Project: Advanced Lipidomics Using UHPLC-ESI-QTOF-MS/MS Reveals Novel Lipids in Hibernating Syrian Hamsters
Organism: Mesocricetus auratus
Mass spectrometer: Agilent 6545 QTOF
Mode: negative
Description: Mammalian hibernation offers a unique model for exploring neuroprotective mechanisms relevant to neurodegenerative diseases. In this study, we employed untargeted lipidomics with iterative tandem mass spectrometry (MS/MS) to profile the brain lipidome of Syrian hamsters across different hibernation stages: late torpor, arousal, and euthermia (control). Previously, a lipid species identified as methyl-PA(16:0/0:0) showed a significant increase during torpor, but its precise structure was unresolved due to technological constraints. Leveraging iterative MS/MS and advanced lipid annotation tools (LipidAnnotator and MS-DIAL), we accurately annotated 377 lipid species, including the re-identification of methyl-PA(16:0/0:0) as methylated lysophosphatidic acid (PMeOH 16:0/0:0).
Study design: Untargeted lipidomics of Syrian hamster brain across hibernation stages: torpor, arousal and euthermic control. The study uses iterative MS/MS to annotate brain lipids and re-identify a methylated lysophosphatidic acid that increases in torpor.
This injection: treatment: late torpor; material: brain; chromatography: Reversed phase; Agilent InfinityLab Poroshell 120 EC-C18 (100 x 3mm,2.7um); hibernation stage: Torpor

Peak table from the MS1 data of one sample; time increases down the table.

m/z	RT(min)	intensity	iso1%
773.004	14.82	1.3e3	-
345.014	14.86	2.7e3	-
340.202	14.87	3.8e3	-
485.001	14.96	1.6e3	-
948.895	14.96	1.1e3	84
605.022	15.01	1.4e3	-
237.080	15.01	1.1e3	-
495.040	15.01	1.0e3	-
551.024	15.02	4.0e3	-
213.185	15.04	1.2e3	-
509.019	15.05	1.2e3	-
297.278	15.08	1.4e3	-
1071.894	15.09	1.6e3	73
337.203	15.09	1.3e3	-
482.297	15.11	1.1e3	-
955.970	15.14	1.2e3	-
619.032	15.14	1.2e3	-
297.151	15.15	4.7e3	-
353.202	15.22	1.2e3	-
227.200	15.26	2.5e3	-
407.186	15.28	1.7e3	25
113.022	15.36	1.8e3	-
687.023	15.36	1.0e3	-
427.017	15.38	2.7e3	-
482.318	15.43	1.1e3	-
444.983	15.51	1.8e3	-
513.990	15.52	1.3e3	-
856.973	15.57	1.7e3	24
482.297	15.58	1.1e3	-
322.966	15.60	1.8e3	-
298.155	15.60	1.2e3	-
996.009	15.67	7.0e3	-
526.988	15.69	1.8e3	-
242.175	15.71	1.2e3	-
441.032	15.73	4.3e3	-
326.186	15.73	4.1e3	-
814.988	15.74	2.2e3	-
699.477	15.74	1.1e3	-
309.172	15.76	1.9e3	-
341.198	15.76	1.2e3	-
241.216	15.77	2.9e3	-
1079.976	15.81	1.1e3	-
774.969	15.82	2.0e3	-
143.021	15.85	1.1e3	-
421.202	15.91	1.4e3	-
483.021	15.95	3.2e3	-
327.182	15.96	1.4e3	-
482.320	16.00	1.3e3	-
983.994	16.01	1.3e3	-
565.024	16.10	3.1e3	-
482.297	16.10	1.0e3	-
116.972	16.11	4.3e3	-
185.080	16.23	1.1e3	-
305.055	16.26	1.0e3	-
689.015	16.28	1.4e3	-
304.046	16.29	1.2e3	-
898.962	16.30	1.4e3	27
221.153	16.31	1.0e3	-
312.297	16.31	1.1e3	-
482.319	16.41	1.0e3	-
486.972	16.42	2.1e3	-
860.924	16.45	1.2e3	-
773.004	16.46	1.1e3	-
341.198	16.50	1.2e3	-
605.024	16.59	1.4e3	-
277.027	16.61	2.2e3	-
633.018	16.70	2.5e3	-
362.980	16.72	1.7e3	-
529.272	16.72	1.1e3	-
868.001	16.75	1.1e3	-
232.169	16.79	1.5e3	-
282.952	16.80	9.9e2	-
447.269	16.82	1.8e3	-
348.013	16.82	1.1e3	-
551.008	16.86	2.9e3	-
605.023	16.86	1.3e3	-
306.025	16.88	1.7e3	-
472.002	16.88	1.4e3	-
313.166	16.91	1.3e3	-
568.975	16.93	2.4e3	-
732.982	16.96	1.7e3	25
551.008	17.04	2.9e3	-
519.347	17.05	1.1e3	-
312.171	17.06	3.3e3	-
482.317	17.08	1.1e3	-
605.019	17.19	1.2e3	-
101.001	17.22	1.1e3	-
143.990	17.25	5.4e3	-
319.015	17.26	1.2e3	-
119.946	17.26	1.1e3	-
608.992	17.38	1.9e3	-
280.977	17.43	1.0e3	-
605.023	17.45	1.2e3	-
282.950	17.45	1.1e3	-
429.013	17.46	5.5e3	-
146.964	17.46	2.7e3	-
816.959	17.50	1.6e3	-
813.007	17.63	1.5e3	-
595.994	17.63	1.2e3	-
692.968	17.64	1.4e3	-
